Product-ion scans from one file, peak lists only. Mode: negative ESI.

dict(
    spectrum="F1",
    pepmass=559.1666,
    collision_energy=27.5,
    ms2=[
    (559.1660, 100),
    (93.0333, 47),
    (353.1086, 27),
    (173.0446, 14),
    (191.0551, 14),
    (191.0339, 13),
    (176.0107, 7),
    (87.0075, 7),
    (111.0439, 6),
    (71.0125, 5),
    (164.0468, 5),
    (205.0501, 5),
    (67.0175, 5),
    (149.0233, 5),
    (223.0606, 5),
    (265.0717, 5),
    (190.0267, 4),
    (59.0124, 4)
]
)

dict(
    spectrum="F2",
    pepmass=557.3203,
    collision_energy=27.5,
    ms2=[
    (61.9870, 100)
]
)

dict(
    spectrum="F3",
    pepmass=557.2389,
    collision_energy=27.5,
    ms2=[
    (59.0125, 100),
    (101.0595, 8)
]
)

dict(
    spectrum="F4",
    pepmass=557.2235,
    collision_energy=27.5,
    ms2=[
    (453.2126, 100),
    (59.0125, 84),
    (265.0927, 77),
    (103.0389, 52),
    (557.2254, 30),
    (85.0282, 28),
    (497.2029, 22),
    (71.0125, 17),
    (205.1228, 13),
    (89.0231, 13),
    (101.0232, 11),
    (454.2165, 9),
    (187.1120, 7),
    (119.0339, 6),
    (113.0233, 6),
    (57.0332, 5),
    (61.9870, 4),
    (119.0488, 4)
]
)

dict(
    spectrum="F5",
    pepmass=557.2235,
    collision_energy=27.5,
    ms2=[
    (265.0926, 100),
    (453.2125, 93),
    (59.0125, 92),
    (103.0388, 58),
    (557.2227, 33),
    (85.0282, 30),
    (71.0125, 19),
    (89.0231, 18),
    (497.2028, 16),
    (205.1226, 16),
    (101.0232, 14),
    (454.2155, 10),
    (187.1120, 8),
    (119.0338, 8),
    (113.0232, 8),
    (161.1325, 6),
    (57.0332, 5),
    (203.1433, 4)
]
)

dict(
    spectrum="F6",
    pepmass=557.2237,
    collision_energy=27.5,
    ms2=[
    (453.2126, 100),
    (265.0927, 93),
    (59.0125, 78),
    (103.0389, 48),
    (557.2231, 32),
    (85.0282, 26),
    (497.2025, 17),
    (71.0125, 16),
    (89.0232, 14),
    (205.1227, 13),
    (101.0232, 12),
    (454.2160, 11),
    (187.1120, 7),
    (113.0233, 6),
    (119.0338, 6),
    (161.1325, 4),
    (57.0332, 4),
    (266.0960, 4)
]
)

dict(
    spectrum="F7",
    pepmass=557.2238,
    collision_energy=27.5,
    ms2=[
    (59.0125, 100),
    (453.2126, 95),
    (265.0927, 67),
    (103.0388, 43),
    (557.2238, 38),
    (85.0282, 27),
    (497.2032, 20),
    (71.0125, 18),
    (205.1227, 17),
    (61.9870, 16),
    (101.0232, 11),
    (89.0232, 11),
    (454.2153, 9),
    (113.0231, 7),
    (187.1118, 7),
    (119.0338, 6),
    (57.0331, 5),
    (161.1321, 4)
]
)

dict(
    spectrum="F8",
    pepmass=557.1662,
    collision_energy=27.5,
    ms2=[
    (557.1655, 100),
    (59.0125, 84),
    (119.0491, 54),
    (335.0921, 36),
    (353.1021, 28),
    (295.0611, 22),
    (175.0029, 19),
    (215.0343, 19),
    (71.0125, 16),
    (73.0281, 14),
    (233.0450, 12),
    (352.0943, 11),
    (101.0231, 11),
    (171.0442, 7),
    (61.9870, 7),
    (241.1442, 7),
    (437.1068, 7),
    (175.0389, 7)
]
)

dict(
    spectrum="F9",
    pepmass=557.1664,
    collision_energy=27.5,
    ms2=[
    (353.1028, 100),
    (119.0491, 77),
    (215.0344, 64),
    (233.0451, 62),
    (59.0125, 43),
    (557.1670, 24),
    (93.0333, 18),
    (171.0441, 15),
    (335.0923, 9),
    (354.1055, 9),
    (71.0125, 9),
    (539.1547, 8),
    (101.0232, 6),
    (85.0281, 5),
    (113.0233, 4),
    (61.9869, 4),
    (73.0281, 4),
    (89.0231, 4)
]
)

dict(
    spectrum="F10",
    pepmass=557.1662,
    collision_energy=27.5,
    ms2=[
    (557.1655, 100),
    (59.0125, 84),
    (119.0491, 54),
    (335.0921, 36),
    (353.1021, 28),
    (295.0611, 22),
    (175.0029, 19),
    (215.0343, 19),
    (71.0125, 16),
    (73.0281, 14),
    (233.0450, 12),
    (352.0943, 11),
    (101.0231, 11),
    (171.0442, 7),
    (61.9870, 7),
    (241.1442, 7),
    (437.1068, 7),
    (175.0389, 7)
]
)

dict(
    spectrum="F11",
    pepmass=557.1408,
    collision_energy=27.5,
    ms2=[
    (61.9870, 100)
]
)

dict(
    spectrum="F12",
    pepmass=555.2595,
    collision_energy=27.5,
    ms2=[
    (101.0596, 100),
    (69.2380, 3)
]
)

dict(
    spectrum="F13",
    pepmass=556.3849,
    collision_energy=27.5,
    ms2=[
    (556.3849, 100),
    (75.0074, 33),
    (118.0498, 28),
    (185.1175, 26),
    (130.0499, 16),
    (100.0392, 13),
    (74.0234, 8),
    (70.0285, 5),
    (388.2684, 5),
    (116.0343, 5),
    (59.0124, 4),
    (370.2586, 4),
    (72.0442, 4),
    (73.0282, 4),
    (88.0389, 3),
    (61.9868, 2),
    (87.0439, 2),
    (85.0282, 2)
]
)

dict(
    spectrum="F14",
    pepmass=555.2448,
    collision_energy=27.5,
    ms2=[
    (351.1811, 100),
    (150.0677, 44),
    (226.0477, 44),
    (135.0441, 24),
    (59.0125, 20),
    (223.0606, 19),
    (194.0576, 18),
    (282.1107, 16),
    (352.1842, 10),
    (555.2418, 8),
    (193.0499, 6),
    (71.0126, 6),
    (149.0598, 5),
    (151.0755, 5),
    (239.1285, 3)
]
)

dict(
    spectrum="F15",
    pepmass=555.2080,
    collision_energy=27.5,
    ms2=[
    (307.1550, 100),
    (511.2178, 18),
    (73.0282, 16),
    (59.0126, 16),
    (175.1118, 12),
    (71.0126, 12),
    (349.1659, 11),
    (308.1602, 10),
    (101.0232, 9),
    (106.0414, 9),
    (245.0818, 7),
    (113.0235, 5),
    (187.1120, 4),
    (523.1946, 4),
    (350.1637, 3),
    (83.0126, 3),
    (85.0284, 3),
    (122.0603, 3)
]
)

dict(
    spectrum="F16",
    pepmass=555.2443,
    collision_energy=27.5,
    ms2=[
    (555.2443, 100),
    (265.0926, 72),
    (307.1549, 34),
    (103.0388, 33),
    (349.1651, 31),
    (59.0125, 21),
    (85.0282, 17),
    (89.0231, 16),
    (175.1121, 12),
    (71.0125, 11),
    (101.0232, 9),
    (106.0412, 9),
    (113.0231, 7),
    (409.1852, 6),
    (119.0337, 5),
    (308.1598, 4),
    (266.0962, 4),
    (187.1124, 3)
]
)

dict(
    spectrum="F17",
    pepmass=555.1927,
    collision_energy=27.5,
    ms2=[
    (265.0927, 100),
    (103.0388, 26),
    (333.0825, 23),
    (59.0125, 19),
    (555.1915, 15),
    (85.0282, 14),
    (89.0231, 14),
    (71.0125, 12),
    (101.0232, 10),
    (113.0232, 7),
    (119.0338, 6),
    (266.0961, 5)
]
)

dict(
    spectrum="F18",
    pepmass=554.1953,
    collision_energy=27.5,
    ms2=[
    (96.9589, 100),
    (96.9682, 25),
    (78.9577, 18),
    (79.9560, 4)
]
)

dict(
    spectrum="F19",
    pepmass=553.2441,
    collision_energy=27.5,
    ms2=[
    (553.2449, 100),
    (101.0596, 95),
    (509.2542, 70),
    (85.0282, 53),
    (135.0442, 21),
    (425.1961, 19),
    (163.0389, 17),
    (95.0127, 13),
    (109.0284, 13),
    (151.0393, 11),
    (363.1963, 9),
    (510.2566, 9),
    (67.0175, 8),
    (407.1862, 8),
    (455.2456, 7),
    (83.0126, 7),
    (59.0124, 6),
    (61.9869, 6)
]
)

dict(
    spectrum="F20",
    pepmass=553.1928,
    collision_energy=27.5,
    ms2=[
    (305.1396, 100),
    (59.0125, 63),
    (205.0499, 54),
    (190.0265, 46),
    (71.0125, 31),
    (522.1867, 31),
    (152.0707, 28),
    (509.2036, 26),
    (478.1967, 23),
    (101.0232, 21),
    (96.9587, 21),
    (85.0282, 20),
    (347.1486, 19),
    (281.0931, 18),
    (265.0935, 18),
    (122.0599, 18),
    (175.0025, 18),
    (446.1724, 17)
]
)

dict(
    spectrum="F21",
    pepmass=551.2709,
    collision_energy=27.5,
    ms2=[
    (551.2708, 100),
    (71.0125, 32),
    (101.0231, 22),
    (59.0125, 19),
    (85.0282, 17),
    (389.2175, 16),
    (113.0233, 13),
    (87.0074, 11),
    (73.0281, 11),
    (161.0447, 8),
    (89.0231, 7),
    (83.0125, 5),
    (99.0076, 5),
    (227.1647, 4),
    (159.0293, 4),
    (193.0505, 3),
    (95.0126, 3),
    (55.0174, 2)
]
)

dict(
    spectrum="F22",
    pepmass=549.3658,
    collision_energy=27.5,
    ms2=[
    (59.0125, 100),
    (489.3428, 35),
    (349.1652, 15),
    (507.3534, 14),
    (71.0125, 11),
    (387.1398, 9),
    (113.0233, 9),
    (345.3007, 8),
    (85.0282, 7),
    (101.0232, 6),
    (490.3467, 5),
    (221.1178, 4),
    (305.1758, 3)
]
)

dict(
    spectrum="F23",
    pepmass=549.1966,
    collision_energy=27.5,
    ms2=[
    (245.0814, 100),
    (87.0438, 48),
    (59.0125, 26),
    (174.0313, 13),
    (73.0281, 12),
    (71.0125, 11),
    (206.0211, 9),
    (101.0231, 9),
    (85.0282, 6),
    (227.0707, 6),
    (246.0848, 6),
    (175.0390, 5),
    (113.0233, 3),
    (83.0125, 3)
]
)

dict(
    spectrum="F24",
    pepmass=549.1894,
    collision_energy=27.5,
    ms2=[
    (59.0124, 100),
    (61.9871, 55),
    (447.5327, 32),
    (190.0484, 31),
    (362.2556, 30),
    (333.8388, 28),
    (541.1453, 27),
    (52.0006, 26),
    (59.9775, 26),
    (369.7034, 26)
]
)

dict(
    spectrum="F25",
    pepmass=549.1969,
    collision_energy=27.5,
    ms2=[
    (245.0814, 100),
    (87.0439, 47),
    (59.0125, 30),
    (174.0312, 12),
    (71.0125, 10),
    (73.0282, 10),
    (101.0232, 9),
    (206.0212, 9),
    (137.0234, 7),
    (227.0704, 7),
    (246.0847, 6),
    (85.0282, 6),
    (93.0333, 6),
    (175.0390, 5),
    (549.2039, 5),
    (83.0125, 3),
    (257.1289, 3)
]
)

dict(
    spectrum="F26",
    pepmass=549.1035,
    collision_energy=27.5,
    ms2=[
    (121.0284, 100),
    (165.0185, 52),
    (549.1038, 27),
    (122.0318, 3)
]
)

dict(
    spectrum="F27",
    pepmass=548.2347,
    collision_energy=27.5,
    ms2=[
    (61.9870, 100),
    (59.0125, 39),
    (71.0126, 5),
    (101.0232, 3),
    (101.0597, 3)
]
)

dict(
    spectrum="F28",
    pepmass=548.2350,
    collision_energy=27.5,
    ms2=[
    (61.9870, 100),
    (59.0125, 43),
    (71.0125, 4)
]
)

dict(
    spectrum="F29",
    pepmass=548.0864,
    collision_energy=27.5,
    ms2=[
    (326.0125, 100),
    (548.0861, 77),
    (310.9892, 50),
    (385.0259, 39),
    (370.0023, 19),
    (341.0359, 13),
    (327.0177, 11),
    (311.9960, 6),
    (342.0436, 6),
    (282.9938, 5),
    (386.0297, 5)
]
)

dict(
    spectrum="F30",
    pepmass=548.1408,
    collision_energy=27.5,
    ms2=[
    (315.0719, 100),
    (152.0105, 67),
    (108.0204, 58),
    (548.1401, 33),
    (153.0183, 29),
    (109.0284, 26),
    (300.0270, 23),
    (383.0616, 16),
    (339.0718, 15),
    (505.0969, 14),
    (271.0245, 14),
    (177.0185, 11),
    (504.1502, 11),
    (301.0352, 8),
    (59.0125, 7),
    (164.0707, 6),
    (71.0125, 5),
    (255.0294, 5)
]
)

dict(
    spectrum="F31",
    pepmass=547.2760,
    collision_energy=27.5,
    ms2=[
    (59.0125, 100),
    (71.0125, 7),
    (487.3288, 5),
    (113.0233, 5),
    (101.0232, 4),
    (445.2457, 4),
    (61.9870, 3),
    (73.0281, 3),
    (85.0282, 3)
]
)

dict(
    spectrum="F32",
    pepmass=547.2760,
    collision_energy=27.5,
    ms2=[
    (59.0125, 100),
    (71.0125, 7),
    (487.3288, 5),
    (113.0233, 5),
    (101.0232, 4),
    (445.2457, 4),
    (61.9870, 3),
    (73.0281, 3),
    (85.0282, 3)
]
)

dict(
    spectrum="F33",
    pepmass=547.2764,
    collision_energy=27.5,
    ms2=[
    (59.0125, 100),
    (71.0125, 8),
    (101.0232, 5),
    (113.0232, 5),
    (326.0129, 5),
    (85.0282, 4),
    (73.0282, 4),
    (445.2428, 4),
    (61.9870, 3),
    (89.0232, 3)
]
)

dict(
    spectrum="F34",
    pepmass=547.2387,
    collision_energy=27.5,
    ms2=[
    (241.1441, 100),
    (195.1383, 21),
    (265.1443, 15),
    (59.0125, 7),
    (242.1473, 6),
    (57.0332, 5)
]
)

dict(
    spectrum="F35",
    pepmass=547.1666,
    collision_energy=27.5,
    ms2=[
    (205.0500, 100),
    (547.1669, 92),
    (190.0264, 81),
    (223.0605, 68),
    (265.0714, 55),
    (164.0470, 31),
    (175.0025, 24),
    (149.0234, 23),
    (325.0930, 15),
    (59.0125, 14),
    (206.0565, 13),
    (221.0814, 13),
    (89.0231, 12),
    (179.0550, 10),
    (295.0817, 10),
    (71.0126, 10),
    (385.1120, 8),
    (101.0234, 8)
]
)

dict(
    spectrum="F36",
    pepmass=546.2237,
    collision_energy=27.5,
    ms2=[
    (89.0231, 100),
    (88.9868, 66),
    (59.0125, 49),
    (88.0027, 18),
    (71.0126, 18),
    (197.1176, 16),
    (310.2103, 13),
    (309.2072, 12),
    (60.9917, 12),
    (101.0231, 10),
    (85.0282, 9),
    (87.0074, 8),
    (253.0933, 8),
    (198.1208, 7),
    (113.0232, 7),
    (73.0282, 6),
    (161.0445, 5),
    (111.0801, 4)
]
)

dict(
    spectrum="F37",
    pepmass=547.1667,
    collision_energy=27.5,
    ms2=[
    (205.0499, 100),
    (190.0264, 98),
    (547.1667, 98),
    (223.0607, 65),
    (265.0714, 56),
    (164.0469, 33),
    (149.0235, 32),
    (175.0028, 24),
    (59.0125, 18),
    (71.0125, 18),
    (385.1866, 15),
    (325.0913, 14),
    (221.0818, 14),
    (206.0570, 14),
    (89.0231, 12),
    (295.0809, 10),
    (237.0756, 9),
    (101.0232, 9)
]
)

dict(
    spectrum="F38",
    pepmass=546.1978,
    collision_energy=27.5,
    ms2=[
    (59.0125, 100),
    (61.9870, 75),
    (439.2127, 19),
    (67.0177, 8),
    (68.9969, 6),
    (60.0158, 4),
    (440.2177, 3)
]
)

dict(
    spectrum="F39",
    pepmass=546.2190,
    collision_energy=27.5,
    ms2=[
    (59.0125, 100),
    (61.9870, 77),
    (71.0125, 19),
    (487.3286, 14),
    (101.0232, 13),
    (101.0595, 11),
    (85.0283, 10),
    (113.0234, 8),
    (73.0282, 8),
    (505.3387, 7),
    (89.0231, 4),
    (83.0126, 4),
    (161.0444, 4),
    (57.0332, 3),
    (343.2858, 3)
]
)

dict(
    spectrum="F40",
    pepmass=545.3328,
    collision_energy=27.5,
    ms2=[
    (545.3329, 100),
    (59.0125, 68),
    (71.0125, 22),
    (309.2071, 17),
    (101.0232, 16),
    (85.0282, 14),
    (501.2125, 14),
    (197.1174, 12),
    (113.0232, 11),
    (73.0281, 9),
    (89.0231, 8),
    (253.0923, 8),
    (67.0175, 6),
    (291.1965, 5),
    (83.0126, 4),
    (111.0074, 4),
    (459.2025, 4),
    (111.0801, 3)
]
)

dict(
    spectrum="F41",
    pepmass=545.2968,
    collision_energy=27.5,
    ms2=[
    (59.0125, 100),
    (309.2069, 98),
    (197.1175, 77),
    (253.0925, 47),
    (71.0125, 37),
    (101.0232, 26),
    (291.1966, 24),
    (111.0804, 17),
    (85.0282, 17),
    (113.0233, 15),
    (89.0232, 13),
    (73.0282, 10),
    (161.0446, 9),
    (211.1332, 8),
    (310.2099, 8),
    (169.1225, 7),
    (83.0125, 7),
    (503.3228, 7)
]
)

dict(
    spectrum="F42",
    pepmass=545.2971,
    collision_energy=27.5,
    ms2=[
    (309.2070, 100),
    (59.0125, 89),
    (253.0925, 42),
    (291.1964, 29),
    (71.0125, 26),
    (101.0232, 23),
    (197.1177, 22),
    (89.0231, 15),
    (113.0233, 15),
    (61.9870, 11),
    (73.0283, 10),
    (85.0283, 10),
    (195.1381, 9),
    (161.0443, 8),
    (310.2089, 7),
    (211.1334, 7),
    (485.3125, 7),
    (111.0803, 6)
]
)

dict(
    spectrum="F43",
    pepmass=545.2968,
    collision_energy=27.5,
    ms2=[
    (309.2069, 100),
    (59.0125, 91),
    (197.1175, 87),
    (253.0925, 51),
    (71.0125, 33),
    (291.1964, 32),
    (89.0232, 25),
    (101.0232, 22),
    (88.9868, 21),
    (111.0804, 18),
    (88.0028, 16),
    (85.0283, 15),
    (87.0074, 13),
    (73.0282, 11),
    (113.0231, 10),
    (161.0445, 10),
    (211.1328, 8),
    (169.1226, 7)
]
)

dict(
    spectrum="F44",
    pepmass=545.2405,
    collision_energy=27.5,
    ms2=[
    (61.9870, 100),
    (75.0074, 8),
    (59.0124, 7),
    (309.2067, 4),
    (291.1962, 3),
    (209.1177, 3)
]
)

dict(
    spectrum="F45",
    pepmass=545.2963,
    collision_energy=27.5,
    ms2=[
    (309.2068, 100),
    (197.1175, 92),
    (253.0925, 52),
    (59.0125, 34),
    (291.1965, 25),
    (111.0804, 18),
    (71.0125, 13),
    (101.0232, 12),
    (89.0231, 11),
    (211.1331, 11),
    (61.9870, 8),
    (310.2098, 8),
    (169.1223, 7),
    (161.0443, 7),
    (199.1332, 7),
    (113.0233, 6),
    (263.2019, 5),
    (119.0338, 4)
]
)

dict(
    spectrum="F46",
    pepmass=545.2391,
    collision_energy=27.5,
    ms2=[
    (59.0125, 100),
    (309.2434, 5),
    (71.0125, 5),
    (101.0595, 4),
    (162.8380, 4),
    (467.2089, 3)
]
)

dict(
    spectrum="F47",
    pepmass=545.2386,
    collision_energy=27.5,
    ms2=[
    (59.0125, 100),
    (309.2429, 8),
    (101.0595, 7),
    (61.9869, 5),
    (439.2084, 4),
    (162.8376, 4),
    (467.2095, 3),
    (461.2898, 3)
]
)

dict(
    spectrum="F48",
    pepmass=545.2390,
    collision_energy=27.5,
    ms2=[
    (59.0125, 100),
    (467.2057, 7),
    (61.9870, 6),
    (331.1916, 4)
]
)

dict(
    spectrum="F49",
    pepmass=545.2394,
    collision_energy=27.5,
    ms2=[
    (59.0125, 100),
    (61.9870, 8),
    (467.2051, 5)
]
)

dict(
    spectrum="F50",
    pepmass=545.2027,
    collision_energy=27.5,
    ms2=[
    (59.0125, 100),
    (501.2129, 62),
    (67.0176, 41),
    (85.0282, 13),
    (71.0125, 11),
    (415.2127, 10),
    (457.2232, 9),
    (502.2167, 9),
    (68.9969, 8),
    (113.0233, 8),
    (341.1294, 7),
    (101.0232, 7),
    (73.0282, 5),
    (89.0233, 5),
    (459.2028, 5),
    (119.0489, 4),
    (347.1842, 4),
    (371.1850, 4)
]
)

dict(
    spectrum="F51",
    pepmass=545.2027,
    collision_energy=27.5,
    ms2=[
    (59.0125, 100),
    (501.2127, 82),
    (67.0176, 33),
    (111.0076, 20),
    (459.2017, 17),
    (545.2036, 15),
    (71.0125, 13),
    (485.3113, 12),
    (85.0282, 12),
    (502.2166, 11),
    (415.2129, 9),
    (503.3223, 8),
    (113.0232, 8),
    (111.0441, 7),
    (457.2230, 7),
    (68.9969, 7),
    (101.0232, 7),
    (83.0124, 6)
]
)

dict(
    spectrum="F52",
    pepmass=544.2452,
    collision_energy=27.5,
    ms2=[
    (61.9870, 100)
]
)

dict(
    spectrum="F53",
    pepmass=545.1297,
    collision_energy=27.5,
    ms2=[
    (357.0977, 100),
    (119.0491, 22),
    (134.0363, 20),
    (313.1080, 12),
    (135.0442, 11),
    (358.1011, 11),
    (59.0125, 7),
    (253.0860, 6),
    (163.0391, 5),
    (251.0711, 5),
    (111.0075, 5),
    (149.0601, 5),
    (280.0741, 4),
    (254.0937, 4)
]
)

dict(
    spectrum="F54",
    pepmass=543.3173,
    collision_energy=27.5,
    ms2=[
    (59.0125, 100),
    (71.0125, 26),
    (113.0232, 21),
    (89.0231, 12),
    (101.0232, 12),
    (85.0282, 11),
    (483.2962, 10),
    (161.0445, 8),
    (73.0282, 5),
    (501.3068, 5),
    (119.0338, 5)
]
)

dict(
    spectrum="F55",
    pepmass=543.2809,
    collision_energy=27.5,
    ms2=[
    (543.2798, 100),
    (225.1127, 85),
    (59.0125, 82),
    (243.1234, 73),
    (207.1020, 50),
    (317.1603, 40),
    (99.0076, 33),
    (181.1224, 28),
    (197.1176, 28),
    (525.2698, 26),
    (71.0125, 19),
    (163.1119, 18),
    (199.1331, 16),
    (125.0961, 15),
    (209.1175, 14),
    (113.0235, 12),
    (101.0231, 10),
    (201.1123, 10)
]
)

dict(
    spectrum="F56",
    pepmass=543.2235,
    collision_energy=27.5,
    ms2=[
    (59.0125, 100),
    (101.0596, 19),
    (73.0281, 7),
    (67.0175, 5),
    (455.2051, 5),
    (61.9870, 4),
    (68.9968, 4),
    (71.0126, 4),
    (97.0283, 4),
    (69.0332, 4),
    (511.1975, 4)
]
)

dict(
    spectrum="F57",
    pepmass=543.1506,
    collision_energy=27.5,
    ms2=[
    (137.0234, 100),
    (93.0333, 48),
    (121.0284, 25),
    (339.1234, 19),
    (59.0125, 15),
    (119.0491, 10),
    (219.0657, 7),
    (71.0125, 3),
    (241.0502, 3),
    (299.0772, 3)
]
)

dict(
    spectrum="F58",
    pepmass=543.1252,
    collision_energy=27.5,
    ms2=[
    (61.9870, 100),
    (59.0125, 8),
    (307.1913, 6),
    (289.1808, 5)
]
)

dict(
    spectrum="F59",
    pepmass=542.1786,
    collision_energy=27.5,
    ms2=[
    (59.0125, 100),
    (448.1507, 86),
    (542.1741, 60),
    (174.0552, 40),
    (71.0125, 38),
    (404.1611, 26),
    (61.9870, 23),
    (113.0234, 22),
    (422.1718, 18),
    (89.0232, 16),
    (101.0233, 16),
    (85.0283, 14),
    (318.1594, 12),
    (73.0282, 10),
    (524.1671, 10),
    (348.1703, 10),
    (336.1719, 9),
    (376.1656, 8)
]
)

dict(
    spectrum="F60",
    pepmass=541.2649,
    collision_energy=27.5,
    ms2=[
    (541.2642, 100),
    (197.1176, 46),
    (225.1127, 33),
    (59.0125, 33),
    (207.1018, 22),
    (243.1231, 18),
    (99.0076, 17),
    (128.0342, 12),
    (181.1227, 11),
    (179.1069, 10),
    (125.0961, 9),
    (171.0767, 9),
    (61.9870, 9),
    (163.1121, 8),
    (241.1081, 8),
    (315.1436, 8),
    (317.1610, 8),
    (199.1338, 6)
]
)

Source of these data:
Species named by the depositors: Citrus trifoliata
Instrument: Q Exactive
Project: Reference metabolome of Citrus trifoliata, several tissues, redundant spectra removed
